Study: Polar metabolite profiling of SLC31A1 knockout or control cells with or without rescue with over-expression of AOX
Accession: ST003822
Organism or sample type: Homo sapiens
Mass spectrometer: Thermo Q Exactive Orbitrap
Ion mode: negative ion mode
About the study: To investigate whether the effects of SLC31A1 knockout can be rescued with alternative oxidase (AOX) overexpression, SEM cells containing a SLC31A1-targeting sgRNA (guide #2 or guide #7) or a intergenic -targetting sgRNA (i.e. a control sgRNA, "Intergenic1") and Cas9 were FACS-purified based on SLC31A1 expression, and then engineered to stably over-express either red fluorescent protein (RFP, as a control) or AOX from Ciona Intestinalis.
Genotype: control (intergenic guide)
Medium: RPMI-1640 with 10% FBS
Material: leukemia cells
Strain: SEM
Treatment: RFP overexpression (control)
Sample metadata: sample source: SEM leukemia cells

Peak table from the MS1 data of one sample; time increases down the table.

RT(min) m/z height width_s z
8.87 182.010 9.5e5 40 -
8.87 88.012 7.2e5 15 -
8.87 259.985 7.1e5 4 -
8.87 363.038 5.8e5 4 -
8.87 264.073 5.1e5 6 -
8.87 389.013 4.8e5 24 -
8.87 549.058 4.3e5 18 -
8.87 405.068 4.2e5 4 -
8.87 345.084 4.1e5 6 -
8.87 337.059 3.9e5 4 -
8.87 382.063 2.9e5 4 -
8.87 544.069 2.8e5 7 1
8.87 362.052 2.8e5 4 -
8.87 366.071 2.8e5 4 -
8.89 693.124 1.2e5 10 -
8.89 86.001 1.6e6 18 -
8.89 155.000 1.0e6 12 -
8.89 253.003 9.6e5 9 -
8.89 175.315 8.7e5 16 -
8.89 72.993 4.8e5 6 -
8.89 349.042 4.0e5 4 -
8.89 467.106 3.5e5 10 -
8.89 351.093 3.2e5 12 -
8.89 383.048 2.7e5 4 -
8.91 678.141 1.0e5 13 1
8.91 440.106 8.3e4 18 -
8.92 174.779 8.5e5 12 -
8.92 234.992 3.6e5 4 -
8.92 377.074 3.4e5 4 -
8.92 228.994 3.0e5 4 -
8.92 365.073 2.7e5 4 -
8.94 175.006 1.4e6 9 -
8.94 175.075 1.1e6 12 -
8.94 166.044 7.2e5 12 -
8.94 332.076 6.4e5 59 -
8.94 175.272 5.5e5 12 -
8.94 334.077 4.4e5 66 -
8.94 231.052 3.0e5 4 -
8.94 585.132 2.7e5 4 -
8.97 423.079 7.0e5 15 -
8.97 411.105 3.4e5 10 -
8.97 339.960 2.6e5 4 -
8.97 550.061 2.4e5 4 -
8.99 272.089 5.9e5 55 -
8.99 324.066 5.6e5 4 -
8.99 371.084 3.3e5 12 -
8.99 424.083 2.9e5 4 -
9.01 257.982 4.8e5 4 -
9.01 662.105 3.7e5 15 -
9.01 350.049 3.5e5 6 -
9.01 369.004 2.3e5 4 -
9.01 393.067 2.3e5 4 -
9.01 451.072 1.9e5 4 -
9.03 506.087 8.7e4 22 -
9.04 155.000 1.0e6 9 -
9.04 301.057 4.1e5 13 -
9.04 393.014 3.3e5 22 -
9.04 72.993 3.2e5 16 -
9.04 226.997 2.8e5 4 -
9.04 361.078 2.2e5 4 -
9.04 381.105 2.2e5 4 -
9.04 349.079 2.0e5 26 -
9.04 243.015 2.0e5 4 -
9.06 838.143 1.2e6 10 -
9.06 229.977 1.2e6 11 -
9.06 379.089 7.0e5 23 -
9.06 73.029 6.9e5 33 -
9.06 309.019 6.4e5 11 -
9.06 379.069 6.3e5 6 -
9.06 193.035 5.9e5 9 -
9.06 291.036 5.6e5 11 -
9.06 507.080 5.3e5 18 -
9.06 395.084 4.2e5 9 -
9.06 337.078 4.0e5 9 1
9.06 175.966 3.5e5 9 -
9.06 431.064 3.1e5 4 -
9.06 333.069 3.0e5 10 -
9.06 448.080 1.6e5 4 -
9.09 182.010 1.7e6 13 -
9.09 573.032 9.0e5 12 1
9.09 392.092 5.2e5 23 -
9.09 441.089 4.7e5 13 -
9.09 161.046 4.5e5 9 -
9.09 113.036 4.0e5 13 -
9.09 381.068 3.0e5 9 -
9.09 226.018 2.8e5 6 -
9.09 279.061 2.0e5 33 -
9.09 380.093 1.8e5 9 -
9.09 227.202 1.7e5 4 -
9.11 157.014 6.6e5 21 -
9.11 396.999 6.0e5 13 -
9.11 219.051 5.1e5 15 -
9.11 133.014 3.2e5 18 -
9.11 540.053 2.3e5 15 -
9.11 248.974 1.8e5 7 -
9.11 393.094 1.7e5 4 -
9.11 281.052 1.6e5 7 -
9.11 274.057 1.6e5 4 -
9.11 663.107 1.6e5 15 -
9.11 458.040 1.5e5 28 -
9.11 261.073 1.4e5 10 -
9.11 378.074 1.4e5 12 -
9.14 175.038 1.5e6 9 -
9.14 287.041 7.0e5 7 1
9.14 293.052 5.8e5 6 -
9.14 188.056 4.6e5 13 -
9.14 130.015 4.4e5 33 -
9.14 408.060 3.6e5 12 -
9.14 181.992 3.6e5 36 -
9.14 114.020 3.0e5 31 -
9.14 96.009 2.7e5 9 -
9.14 392.053 2.6e5 8 -
9.14 357.047 1.9e5 4 -
9.14 257.031 1.7e5 4 -
9.14 302.052 1.6e5 16 -
9.14 231.062 1.5e5 4 -
9.14 398.003 1.2e5 10 -
9.16 425.095 3.7e5 37 -
9.16 368.056 1.5e6 40 -
9.16 175.007 8.0e5 9 -
9.16 88.004 6.1e5 306 -
9.16 122.025 4.3e5 21 -
9.16 221.031 4.2e5 13 -
9.16 317.033 3.0e5 7 -
9.16 137.025 2.9e5 34 -
9.16 376.042 2.8e5 26 -
9.16 153.019 2.8e5 6 -
9.16 123.009 2.6e5 6 -
9.16 93.035 2.1e5 24 -
9.16 111.020 1.9e5 7 -
9.16 508.083 1.8e5 4 -
9.16 233.031 1.8e5 15 -
9.16 279.072 1.8e5 4 -
9.16 319.048 1.7e5 7 -
9.16 551.068 1.4e5 4 -
9.16 499.095 1.3e5 19 -
9.18 461.075 1.1e6 37 1
9.19 393.049 9.6e5 28 -
9.19 125.025 3.1e5 13 -
9.19 223.046 2.6e5 9 -
9.19 365.055 2.1e5 9 -
9.19 363.094 2.1e5 4 -
9.19 490.072 1.4e5 7 -
9.19 319.068 1.3e5 9 -
9.19 365.073 1.3e5 4 -
9.19 408.086 1.0e5 28 -
9.21 175.050 8.5e5 13 -
9.21 187.025 5.1e5 16 -
9.21 395.065 4.7e5 18 -
9.21 197.007 4.5e5 21 -
9.21 201.021 4.5e5 22 -
9.21 251.041 4.3e5 24 -
9.21 347.044 4.1e5 27 -
9.21 141.020 2.9e5 33 -
9.21 460.079 2.8e5 34 -
9.21 307.068 2.4e5 4 -
9.21 254.992 2.2e5 6 -
9.21 321.083 2.0e5 34 -
9.21 505.064 1.9e5 18 -
9.21 142.015 1.7e5 19 -
9.21 256.237 1.7e5 9 -
9.21 571.053 1.3e5 16 -
9.21 226.997 1.2e5 4 -
9.21 355.052 1.1e5 4 -
9.21 325.067 1.1e5 6 -
9.21 497.077 1.1e5 18 -
9.21 243.063 9.6e4 4 -
9.21 350.976 9.5e4 4 -
9.21 402.049 8.3e4 21 -
9.23 337.042 4.6e5 17 1
9.24 175.041 8.3e5 9 -
9.24 76.970 5.1e5 178 -
9.24 361.023 5.0e5 12 -
9.24 295.068 4.9e5 22 -
9.24 178.992 4.5e5 37 -
9.24 333.047 2.0e5 8 -
9.24 389.035 1.5e5 22 -
9.24 437.021 1.1e5 43 -
9.24 242.177 1.0e5 4 -
9.24 264.073 1.0e5 4 -
9.24 618.104 9.4e4 7 -
9.24 555.121 9.0e4 4 -
9.26 175.040 4.0e5 19 -
9.26 322.050 2.7e5 17 -
9.26 149.046 1.8e5 7 -
9.26 227.202 1.3e5 4 -
9.26 427.074 1.3e5 12 -
9.26 327.034 1.2e5 18 -
9.26 488.074 1.1e5 21 -
9.26 232.946 8.9e4 4 -
9.29 321.047 1.7e6 24 -
9.29 213.982 5.3e5 43 -
9.29 259.046 3.8e5 18 -
9.29 292.068 3.2e5 14 -
9.29 331.032 2.9e5 12 -
9.29 160.025 2.4e5 25 -
9.29 406.071 1.5e5 4 -
9.29 94.030 1.3e5 9 -
9.29 410.029 1.2e5 13 -
9.29 360.026 1.1e5 15 -
